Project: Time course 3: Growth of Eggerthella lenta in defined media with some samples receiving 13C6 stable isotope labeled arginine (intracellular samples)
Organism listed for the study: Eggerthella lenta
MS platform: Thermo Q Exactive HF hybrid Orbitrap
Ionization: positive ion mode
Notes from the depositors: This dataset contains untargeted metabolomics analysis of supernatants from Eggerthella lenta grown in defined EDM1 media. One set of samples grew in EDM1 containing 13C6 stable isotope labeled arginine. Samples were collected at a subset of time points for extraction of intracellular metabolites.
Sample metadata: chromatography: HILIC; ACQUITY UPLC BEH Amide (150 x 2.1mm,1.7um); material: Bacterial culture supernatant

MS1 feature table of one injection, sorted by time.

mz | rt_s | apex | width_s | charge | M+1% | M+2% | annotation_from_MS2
72.081 | 132 | 9.6e5 | 7 | - | - | - |
97.969 | 135 | 6.1e6 | 3 | - | - | - |
132.102 | 135 | 2.1e6 | 5 | - | - | - |
103.956 | 135 | 1.4e6 | 7 | - | - | - |
87.092 | 135 | 8.7e5 | 3 | - | - | - |
158.027 | 139 | 6.6e6 | 6 | - | - | - |
97.969 | 139 | 6.3e6 | 25 | - | - | - |
132.102 | 139 | 2.1e6 | 11 | - | - | - |
72.081 | 139 | 8.6e5 | 4 | - | - | - |
86.096 | 139 | 7.3e5 | 7 | - | - | - |
77.039 | 139 | 6.3e5 | 33 | - | - | - |
143.959 | 140 | 1.1e6 | 76 | - | - | - |
332.316 | 140 | 3.6e5 | 5 | 1 | 20 | - |
74.096 | 141 | 1.9e7 | 4 | - | - | - |
158.027 | 141 | 6.0e6 | 4 | - | - | - |
103.956 | 141 | 1.3e6 | 3 | - | - | - |
72.081 | 141 | 8.9e5 | 24 | - | - | - |
288.290 | 141 | 6.3e5 | 5 | 1 | 18 | - |
158.027 | 145 | 5.6e6 | 5 | - | - | - |
86.096 | 146 | 6.8e5 | 4 | - | - | - |
304.285 | 147 | 1.5e6 | 5 | 1 | 16 | - | C17H38NO3+
103.956 | 147 | 1.3e6 | 6 | - | - | - |
98.512 | 148 | 9.6e5 | 9 | - | - | - |
130.159 | 148 | 7.7e5 | 6 | 1 | 10 | - |
74.096 | 150 | 1.7e7 | 3 | - | - | - |
74.097 | 152 | 1.7e7 | 8 | - | - | - |
158.027 | 152 | 5.9e6 | 5 | - | - | - |
103.956 | 152 | 1.3e6 | 4 | - | - | - |
87.092 | 152 | 8.8e5 | 4 | 1 | 5 | - | C4H11N2+
86.096 | 152 | 7.3e5 | 6 | - | - | - |
132.102 | 154 | 2.2e6 | 17 | - | - | - |
75.100 | 154 | 6.9e5 | 11 | - | - | - |
158.027 | 156 | 5.7e6 | 6 | - | - | - |
244.264 | 157 | 1.1e6 | 5 | 1 | 18 | - |
288.290 | 158 | 7.2e5 | 5 | 1 | 20 | - |
158.027 | 160 | 6.1e6 | 9 | - | - | - |
61.040 | 160 | 3.7e5 | 148 | - | - | - |
98.512 | 162 | 8.3e5 | 3 | - | - | - |
244.264 | 163 | 8.3e5 | 6 | 1 | 17 | - |
88.076 | 163 | 5.4e5 | 17 | - | - | - |
60.045 | 163 | 4.9e5 | 33 | - | - | - |
98.512 | 166 | 9.4e5 | 6 | - | - | - |
74.096 | 167 | 1.6e7 | 7 | - | - | - |
103.956 | 167 | 1.1e6 | 7 | - | - | - |
87.092 | 167 | 8.1e5 | 3 | - | - | - | C4H11N2+
72.081 | 170 | 7.9e5 | 4 | - | - | - |
141.962 | 170 | 4.2e5 | 2 | - | - | - |
103.956 | 171 | 1.1e6 | 9 | - | - | - |
72.937 | 172 | 6.5e5 | 37 | - | - | - |
74.096 | 174 | 1.5e7 | 5 | - | - | - |
158.027 | 174 | 5.5e6 | 12 | - | - | - |
72.081 | 174 | 7.3e5 | 10 | - | - | - |
98.512 | 176 | 9.0e5 | 13 | - | - | - |
97.969 | 178 | 5.3e6 | 8 | - | - | - |
132.102 | 178 | 2.1e6 | 13 | - | - | - |
86.096 | 178 | 7.9e5 | 32 | - | - | - | C5H12N+
77.039 | 178 | 6.0e5 | 21 | - | - | - |
74.096 | 179 | 1.5e7 | 4 | - | - | - |
87.092 | 179 | 8.7e5 | 3 | - | - | - |
125.107 | 179 | 3.3e5 | 45 | - | - | - |
87.092 | 183 | 8.5e5 | 4 | - | - | - |
74.097 | 185 | 1.5e7 | 8 | 1 | 3 | - |
87.092 | 185 | 7.7e5 | 3 | - | - | - |
158.027 | 187 | 5.7e6 | 9 | - | - | - |
74.097 | 189 | 1.3e7 | 3 | - | - | - |
87.092 | 189 | 7.5e5 | 5 | - | - | - |
158.027 | 191 | 5.2e6 | 3 | - | - | - |
103.956 | 192 | 8.5e5 | 87 | - | - | - |
87.092 | 192 | 8.3e5 | 5 | - | - | - |
74.096 | 193 | 1.4e7 | 6 | - | - | - |
74.096 | 197 | 1.4e7 | 3 | - | - | - |
214.109 | 198 | 3.3e5 | 10 | 1 | 12 | - |
158.027 | 199 | 5.4e6 | 10 | - | - | - |
97.969 | 199 | 4.9e6 | 5 | - | - | - |
86.096 | 200 | 7.1e5 | 16 | - | - | - |
72.081 | 200 | 6.9e5 | 4 | - | - | - |
74.096 | 200 | 1.3e7 | 10 | - | - | - |
97.969 | 202 | 4.7e6 | 4 | - | - | - |
72.081 | 205 | 7.4e5 | 8 | - | - | - |
88.076 | 205 | 5.5e5 | 76 | - | - | - |
132.102 | 205 | 1.8e6 | 6 | - | - | - |
199.189 | 205 | 1.7e6 | 349 | - | - | - |
98.512 | 205 | 9.0e5 | 6 | - | - | - |
102.128 | 205 | 6.7e5 | 55 | - | - | - |
97.969 | 206 | 4.5e6 | 3 | - | - | - |
72.937 | 206 | 6.4e5 | 22 | - | - | - |
98.512 | 208 | 8.6e5 | 5 | - | - | - |
74.097 | 209 | 1.3e7 | 3 | - | - | - |
158.027 | 209 | 5.4e6 | 4 | - | - | - |
87.092 | 211 | 8.3e5 | 12 | - | - | - | C4H11N2+
72.081 | 212 | 6.9e5 | 11 | - | - | - |
110.020 | 212 | 3.8e5 | 56 | - | - | - |
98.512 | 213 | 8.0e5 | 15 | - | - | - |
97.969 | 214 | 5.0e6 | 11 | - | - | - |
77.039 | 219 | 6.3e5 | 43 | - | - | - |
74.097 | 220 | 1.4e7 | 8 | - | - | - |
158.027 | 220 | 5.7e6 | 14 | - | - | - |
86.096 | 220 | 7.3e5 | 5 | - | - | - |
74.097 | 223 | 1.4e7 | 4 | - | - | - |
97.969 | 223 | 4.6e6 | 17 | - | - | - |
132.102 | 223 | 2.0e6 | 16 | - | - | - |
72.081 | 223 | 6.8e5 | 5 | - | - | - |
60.045 | 224 | 5.3e5 | 63 | - | - | - |
77.039 | 226 | 5.2e5 | 2 | - | - | - |
74.097 | 226 | 1.3e7 | 6 | 1 | 4 | - |
158.027 | 228 | 5.9e6 | 6 | - | - | - |
118.123 | 228 | 1.0e6 | 7 | 1 | 7 | - | C6H16NO+
77.039 | 228 | 6.0e5 | 13 | - | - | - |
98.512 | 230 | 8.0e5 | 13 | - | - | - |
158.027 | 231 | 5.4e6 | 5 | - | - | - |
72.081 | 231 | 6.7e5 | 11 | - | - | - |
60.045 | 233 | 4.5e5 | 3 | - | - | - |
87.092 | 235 | 8.1e5 | 8 | - | - | - |
158.027 | 236 | 5.4e6 | 8 | - | - | - |
87.092 | 239 | 7.7e5 | 2 | - | - | - |
98.512 | 239 | 7.0e5 | 5 | - | - | - |
74.096 | 243 | 1.3e7 | 6 | - | - | - |
87.092 | 243 | 8.0e5 | 8 | - | - | - |
97.969 | 243 | 4.8e6 | 7 | - | - | - |
132.102 | 243 | 1.9e6 | 11 | - | - | - |
98.512 | 243 | 7.9e5 | 7 | - | - | - |
158.118 | 244 | 1.7e6 | 205 | 1 | 10 | - | C8H16NO2+
72.081 | 244 | 6.4e5 | 9 | - | - | - |
100.076 | 245 | 2.6e6 | 61 | - | - | - |
144.102 | 246 | 4.7e5 | 262 | - | - | - |
61.040 | 248 | 3.8e5 | 105 | - | - | - |
214.070 | 248 | 3.3e5 | 10 | - | - | - |
74.097 | 249 | 1.5e7 | 7 | - | - | - |
158.027 | 249 | 6.0e6 | 6 | - | - | - |
142.086 | 249 | 6.2e5 | 228 | - | - | - |
77.039 | 249 | 6.3e5 | 13 | 1 | 7 | - |
87.092 | 252 | 9.4e5 | 5 | - | - | - |
86.096 | 254 | 6.4e5 | 4 | - | - | - |
87.092 | 258 | 1.0e6 | 6 | - | - | - |
97.969 | 258 | 6.1e6 | 14 | - | - | - |
98.512 | 258 | 7.9e5 | 9 | - | - | - |
72.081 | 258 | 5.9e5 | 5 | - | - | - |
74.096 | 259 | 1.6e7 | 3 | - | - | - |
86.096 | 259 | 6.6e5 | 9 | - | - | - |
97.969 | 260 | 6.6e6 | 4 | - | - | - |
74.096 | 262 | 1.6e7 | 11 | - | - | - |
159.969 | 264 | 4.5e6 | 66 | - | - | - |
97.969 | 265 | 6.3e6 | 3 | - | - | - |
158.027 | 265 | 5.4e6 | 5 | - | - | - |
98.512 | 265 | 7.4e5 | 3 | - | - | - |
98.512 | 268 | 8.3e5 | 5 | - | - | - |
158.027 | 269 | 6.0e6 | 4 | - | - | - |
100.076 | 269 | 2.6e6 | 36 | - | - | - |
87.092 | 269 | 1.1e6 | 12 | - | - | - | C4H11N2+
77.039 | 269 | 6.3e5 | 14 | - | - | - |
75.100 | 270 | 5.7e5 | 5 | - | - | - |
97.969 | 270 | 7.0e6 | 6 | - | - | - |
98.512 | 272 | 8.9e5 | 2 | - | - | - |
105.070 | 274 | 1.4e6 | 3 | - | - | - | C8H9+
87.092 | 274 | 1.3e6 | 12 | - | - | - | C4H11N2+
86.096 | 274 | 7.0e5 | 21 | - | - | - |
158.027 | 274 | 5.2e6 | 2 | - | - | - |
74.096 | 276 | 1.6e7 | 10 | - | - | - |
122.097 | 276 | 1.1e6 | 8 | 1 | 10 | - | C8H12N+
125.071 | 276 | 3.3e5 | 58 | - | - | - |
105.070 | 276 | 1.6e6 | 7 | 1 | 9 | - | C8H9+
98.512 | 276 | 9.4e5 | 6 | - | - | - |
130.159 | 277 | 4.2e5 | 34 | - | - | - |
75.100 | 277 | 8.5e5 | 16 | - | - | - |
132.102 | 279 | 2.1e6 | 25 | - | - | - |
214.071 | 279 | 3.5e5 | 7 | - | - | - |
158.027 | 280 | 5.7e6 | 3 | - | - | - |
116.107 | 280 | 4.1e5 | 208 | - | - | - |
98.512 | 281 | 1.2e6 | 4 | - | - | - |
246.862 | 282 | 5.6e5 | 61 | - | - | - |
141.962 | 283 | 6.9e5 | 2 | - | - | - |
141.959 | 284 | 3.3e7 | 70 | - | - | - |
97.969 | 284 | 7.1e6 | 12 | - | - | - |
158.027 | 284 | 6.3e6 | 6 | - | - | - |
159.969 | 284 | 4.9e6 | 44 | - | - | - |
139.963 | 284 | 2.0e6 | 69 | 1 | 3 | 4 |
60.045 | 284 | 5.8e5 | 60 | - | - | - |
118.123 | 284 | 3.8e5 | 5 | - | - | - |
100.932 | 284 | 3.4e5 | 33 | - | - | - |
132.102 | 285 | 1.8e6 | 11 | - | - | - |
72.937 | 285 | 8.5e5 | 23 | - | - | - |
110.020 | 285 | 5.4e5 | 19 | - | - | - |
73.076 | 285 | 3.4e5 | 77 | - | - | - |
114.066 | 286 | 2.2e6 | 5 | 1 | 4 | - |
288.892 | 286 | 3.3e5 | 61 | - | - | - |
74.096 | 287 | 1.6e7 | 7 | - | - | - |
72.081 | 287 | 6.6e5 | 6 | - | - | - |
158.027 | 289 | 6.2e6 | 3 | - | - | - |
77.039 | 289 | 6.6e5 | 28 | 1 | 8 | - |
286.892 | 289 | 3.2e5 | 55 | - | - | - |
72.937 | 290 | 8.0e5 | 7 | - | - | - |
97.969 | 294 | 6.8e6 | 10 | 1 | 2 | - |
118.065 | 294 | 4.2e6 | 223 | - | - | - |
125.107 | 294 | 5.1e5 | 44 | 1 | 13 | - |
158.027 | 295 | 6.4e6 | 8 | - | - | - |
74.097 | 297 | 1.1e7 | 2 | 1 | 0 | - |
110.020 | 297 | 8.4e5 | 10 | - | - | - |
87.092 | 297 | 1.4e6 | 11 | - | - | - | C4H11N2+
60.045 | 297 | 6.8e5 | 4 | - | - | - |
74.096 | 298 | 1.4e7 | 2 | - | - | - |
214.102 | 299 | 1.1e6 | 90 | 1 | 10 | - |
124.087 | 299 | 1.0e6 | 70 | - | - | - | C6H10N3+
86.096 | 300 | 7.3e5 | 20 | - | - | - |
98.512 | 301 | 2.0e6 | 28 | - | - | - |
60.045 | 301 | 7.6e5 | 11 | - | - | - |
110.020 | 301 | 8.7e5 | 14 | - | - | - |
158.027 | 302 | 6.8e6 | 8 | - | - | - |
143.959 | 302 | 5.1e5 | 16 | - | - | - |
97.969 | 303 | 5.6e6 | 4 | - | - | - |
87.092 | 303 | 1.3e6 | 6 | - | - | - |
77.039 | 303 | 7.0e5 | 19 | 1 | 9 | - |
116.071 | 303 | 6.8e5 | 240 | - | - | - | C5H9NO2 [M+H]+
72.081 | 303 | 6.8e5 | 4 | - | - | - |
214.070 | 303 | 3.8e5 | 9 | - | - | - |
104.107 | 304 | 9.3e5 | 2 | - | - | - |
104.107 | 306 | 1.3e6 | 3 | 1 | 6 | - |
72.081 | 306 | 5.5e5 | 2 | - | - | - |
97.969 | 308 | 4.9e6 | 5 | - | - | - |
74.096 | 309 | 1.4e7 | 5 | - | - | - |
98.512 | 314 | 1.6e6 | 15 | - | - | - |
74.096 | 314 | 1.4e7 | 6 | - | - | - |
132.102 | 314 | 2.1e6 | 22 | - | - | - |
87.092 | 314 | 1.5e6 | 10 | - | - | - | C4H11N2+
214.148 | 315 | 3.3e5 | 23 | - | - | - |
97.969 | 318 | 3.6e6 | 3 | - | - | - |
110.020 | 320 | 5.9e5 | 15 | - | - | - |
60.045 | 320 | 7.7e5 | 14 | - | - | - |
72.081 | 321 | 6.6e5 | 9 | - | - | - |
74.097 | 321 | 1.3e7 | 3 | - | - | - |
86.096 | 321 | 6.8e5 | 8 | - | - | - |
116.071 | 322 | 7.9e5 | 94 | - | - | - | C5H9NO2 [M+H]+
77.039 | 322 | 6.1e5 | 5 | - | - | - |
97.969 | 323 | 3.0e6 | 7 | - | - | - |
74.096 | 324 | 1.4e7 | 9 | - | - | - |
158.027 | 324 | 6.2e6 | 12 | - | - | - |
132.102 | 324 | 2.1e6 | 11 | 1 | 7 | - | C6H14NO2+
87.092 | 324 | 1.6e6 | 6 | - | - | - | C4H11N2+
214.070 | 327 | 3.5e5 | 8 | - | - | - |
158.027 | 327 | 6.5e6 | 5 | - | - | - |
74.096 | 328 | 1.4e7 | 10 | - | - | - |
113.964 | 329 | 1.8e6 | 10 | - | - | - |
77.039 | 329 | 6.7e5 | 3 | - | - | - |
214.147 | 329 | 3.3e5 | 16 | - | - | - |
132.102 | 329 | 2.2e6 | 10 | - | - | - | C6H14NO2+
60.064 | 329 | 3.8e5 | 7 | - | - | - |
87.092 | 330 | 1.7e6 | 8 | - | - | - | C4H11N2+
98.512 | 330 | 1.1e6 | 7 | - | - | - |
86.096 | 330 | 7.5e5 | 4 | - | - | - |
138.092 | 330 | 8.3e5 | 5 | 1 | 8 | - | C8H12NO+
121.065 | 331 | 2.5e6 | 3 | 1 | 7 | - | C8H9O+
158.027 | 333 | 6.8e6 | 5 | - | - | - |
77.039 | 333 | 7.4e5 | 7 | 1 | 7 | - |
100.076 | 334 | 2.2e6 | 4 | - | - | - |
132.102 | 337 | 2.0e6 | 8 | - | - | - |
86.096 | 337 | 7.8e5 | 39 | - | - | - | C5H12N+
72.081 | 337 | 6.5e5 | 11 | - | - | - |
73.076 | 337 | 3.3e5 | 28 | - | - | - |
118.086 | 338 | 1.2e6 | 115 | - | - | - |
60.045 | 338 | 6.6e5 | 2 | 1 | 4 | - |
74.096 | 338 | 1.4e7 | 6 | - | - | - |
60.064 | 339 | 4.2e5 | 38 | - | - | - |
74.096 | 340 | 1.4e7 | 7 | - | - | - |
113.964 | 341 | 1.4e6 | 11 | - | - | - |
74.096 | 342 | 1.5e7 | 5 | 1 | 5 | - |
87.092 | 342 | 2.1e6 | 4 | - | - | - | C4H11N2+
97.969 | 342 | 2.0e6 | 5 | - | - | - |
77.039 | 344 | 6.6e5 | 17 | - | - | - |
74.096 | 345 | 1.3e7 | 3 | - | - | - |
241.204 | 345 | 3.5e5 | 3 | 2 | 32 | - |
72.081 | 346 | 5.8e5 | 5 | - | - | - |
60.045 | 347 | 4.8e5 | 6 | 1 | 5 | - |
158.027 | 348 | 6.5e6 | 20 | - | - | - |
134.118 | 348 | 8.9e5 | 10 | 1 | 7 | - | C6H16NO2+
97.969 | 348 | 1.5e6 | 3 | - | - | - |
113.964 | 349 | 9.5e5 | 13 | - | - | - |
97.969 | 350 | 1.4e6 | 2 | - | - | - |
74.097 | 351 | 1.2e7 | 5 | - | - | - |
214.070 | 351 | 3.3e5 | 14 | - | - | - |
113.964 | 352 | 7.8e5 | 2 | - | - | - |
97.969 | 353 | 1.4e6 | 4 | - | - | - |
235.119 | 353 | 6.1e5 | 4 | 1 | 11 | - |
214.109 | 353 | 3.4e5 | 7 | - | - | - |
214.032 | 353 | 3.4e5 | 25 | 1 | 11 | - |
74.096 | 354 | 1.4e7 | 4 | 1 | 0 | - |
87.092 | 354 | 2.1e6 | 3 | - | - | - | C4H11N2+
77.039 | 354 | 6.6e5 | 7 | - | - | - |
72.081 | 354 | 6.3e5 | 7 | - | - | - |
60.045 | 354 | 5.2e5 | 20 | - | - | - |
74.097 | 358 | 1.5e7 | 6 | - | - | - |
87.092 | 359 | 2.4e6 | 6 | - | - | - | C4H11N2+
132.102 | 359 | 1.9e6 | 6 | - | - | - |
97.969 | 359 | 1.2e6 | 5 | - | - | - |
97.969 | 362 | 1.2e6 | 18 | - | - | - |
113.964 | 362 | 6.9e5 | 18 | - | - | - |
77.039 | 363 | 7.4e5 | 3 | - | - | - |
74.096 | 363 | 1.6e7 | 4 | - | - | - |
77.039 | 365 | 6.1e5 | 3 | - | - | - |
74.096 | 368 | 1.6e7 | 4 | 1 | 4 | - |
158.027 | 368 | 6.3e6 | 4 | - | - | - |
132.102 | 368 | 2.2e6 | 11 | - | - | - |
118.086 | 368 | 1.2e6 | 25 | - | - | - |
77.039 | 368 | 6.7e5 | 11 | - | - | - |
72.081 | 368 | 6.2e5 | 12 | - | - | - |
140.090 | 369 | 8.0e5 | 4 | 1 | 6 | - |
60.056 | 370 | 3.5e6 | 2 | - | - | - |
75.100 | 370 | 6.8e5 | 3 | - | - | - |
60.056 | 372 | 5.4e7 | 2 | 1 | 0 | - |
61.053 | 373 | 9.0e5 | 3 | - | - | - |
60.056 | 373 | 5.0e7 | 2 | 1 | 0 | - |
158.027 | 374 | 5.7e6 | 4 | - | - | - |
60.056 | 374 | 4.5e7 | 4 | 1 | 2 | - |
87.092 | 374 | 2.7e6 | 18 | - | - | - | C4H11N2+
73.076 | 374 | 3.7e5 | 10 | - | - | - |
74.097 | 377 | 1.6e7 | 9 | - | - | - |
132.102 | 377 | 2.2e6 | 7 | - | - | - |
214.102 | 377 | 1.1e6 | 45 | 1 | 11 | - |
214.109 | 379 | 3.4e5 | 4 | - | - | - |
60.045 | 381 | 3.2e5 | 10 | - | - | - |
158.027 | 382 | 6.4e6 | 10 | - | - | - |
90.055 | 382 | 3.6e5 | 5 | - | - | - |
74.097 | 382 | 1.5e7 | 2 | - | - | - |
73.076 | 382 | 3.5e5 | 14 | - | - | - |
60.056 | 384 | 9.7e5 | 13 | - | - | - |
86.097 | 384 | 7.5e5 | 9 | - | - | - | C5H12N+
128.118 | 385 | 3.9e5 | 39 | - | - | - | C6H14N3+
118.065 | 386 | 3.2e6 | 3 | - | - | - |
158.027 | 387 | 6.4e6 | 9 | - | - | - |
164.128 | 387 | 3.3e5 | 4 | - | - | - |
87.092 | 387 | 2.8e6 | 2 | - | - | - |
86.096 | 387 | 6.9e5 | 2 | - | - | - | C5H12N+
77.039 | 388 | 7.0e5 | 4 | - | - | - |
74.096 | 389 | 1.8e7 | 7 | - | - | - |
70.065 | 389 | 3.9e5 | 14 | 1 | 6 | - |
90.055 | 389 | 3.3e5 | 3 | - | - | - |
150.113 | 392 | 3.4e5 | 5 | - | - | - |
214.080 | 392 | 1.2e6 | 41 | - | - | - |
87.092 | 393 | 3.2e6 | 3 | - | - | - |
87.092 | 395 | 3.2e6 | 3 | - | - | - |
73.076 | 395 | 3.4e5 | 3 | - | - | - |
158.027 | 396 | 6.0e6 | 3 | - | - | - |
214.102 | 396 | 1.0e6 | 16 | - | - | - |
77.039 | 396 | 7.5e5 | 6 | - | - | - |
254.161 | 396 | 5.7e5 | 3 | 1 | 11 | - |
214.070 | 396 | 4.5e5 | 5 | - | - | - |
90.055 | 397 | 3.3e5 | 4 | - | - | - |
214.085 | 397 | 2.6e6 | 5 | - | - | - |
196.166 | 397 | 4.3e5 | 8 | - | - | - |
74.096 | 399 | 2.4e7 | 10 | - | - | - |
87.092 | 399 | 3.2e6 | 17 | - | - | - | C4H11N2+
73.076 | 399 | 3.3e5 | 6 | - | - | - |
101.107 | 400 | 3.5e5 | 8 | - | - | - |
118.065 | 401 | 2.3e6 | 4 | - | - | - |
87.092 | 402 | 3.3e6 | 3 | - | - | - |
72.081 | 402 | 6.2e5 | 11 | - | - | - |
70.065 | 402 | 4.0e5 | 4 | - | - | - |
90.055 | 402 | 3.5e5 | 5 | - | - | - |
74.096 | 403 | 2.4e7 | 7 | 1 | 5 | - |
158.027 | 403 | 5.5e6 | 7 | - | - | - |
70.065 | 405 | 4.2e5 | 9 | - | - | - |
158.027 | 409 | 6.1e6 | 7 | - | - | - |
166.086 | 409 | 1.3e6 | 5 | 1 | 8 | - | Phenylalanine, C9H11NO2 [M+H]+
77.039 | 409 | 6.7e5 | 3 | - | - | - |
120.081 | 409 | 3.9e5 | 5 | 1 | 8 | - |
118.065 | 411 | 3.1e6 | 3 | - | - | - |
380.218 | 411 | 3.2e5 | 4 | 1 | 18 | - |
128.118 | 412 | 4.3e5 | 29 | - | - | - | C6H14N3+
77.039 | 413 | 5.5e5 | 3 | - | - | - |
70.065 | 413 | 4.3e5 | 5 | - | - | - |
74.096 | 413 | 2.2e7 | 9 | - | - | - |
87.092 | 413 | 2.6e6 | 2 | - | - | - |
72.081 | 413 | 6.6e5 | 26 | - | - | - |
158.027 | 416 | 5.0e6 | 3 | - | - | - |
132.102 | 417 | 4.6e6 | 7 | 1 | 6 | 1 |
86.097 | 417 | 1.3e6 | 5 | - | - | - |
74.097 | 417 | 1.5e7 | 3 | 1 | 5 | - |
106.086 | 417 | 4.2e6 | 4 | 1 | 4 | - | Diethanolamine, C4H11NO2 [M+H]+
88.076 | 417 | 4.3e5 | 4 | - | - | - |
86.096 | 418 | 1.3e6 | 32 | - | - | - | C5H12N+
214.102 | 418 | 9.7e5 | 37 | - | - | - |
115.087 | 418 | 6.0e5 | 65 | - | - | - | C5H11N2O+
74.096 | 419 | 1.8e7 | 6 | 1 | 4 | - |
118.086 | 419 | 1.4e6 | 4 | - | - | - |
118.065 | 420 | 2.9e6 | 3 | - | - | - |
77.039 | 421 | 5.8e5 | 3 | 1 | 6 | - |
70.065 | 421 | 3.6e5 | 5 | - | - | - |
87.092 | 422 | 2.2e6 | 3 | - | - | - |
74.097 | 422 | 1.4e7 | 3 | 1 | 0 | - |
158.027 | 423 | 5.2e6 | 7 | - | - | - |
77.039 | 423 | 5.4e5 | 3 | 1 | 7 | - |
115.087 | 424 | 5.5e5 | 4 | - | - | - | C5H11N2O+
87.092 | 424 | 2.1e6 | 3 | - | - | - |
75.100 | 424 | 8.1e5 | 8 | - | - | - |
207.142 | 427 | 4.7e5 | 3 | - | - | - |
118.086 | 428 | 5.6e6 | 4 | 1 | 5 | - |
74.097 | 432 | 1.0e7 | 3 | 1 | 0 | - |
74.097 | 433 | 1.2e7 | 15 | 1 | 0 | - |
72.081 | 434 | 5.5e5 | 9 | - | - | - |
158.027 | 435 | 4.8e6 | 19 | - | - | - |
86.097 | 437 | 7.1e5 | 5 | - | - | - |
87.092 | 439 | 1.7e6 | 3 | - | - | - |
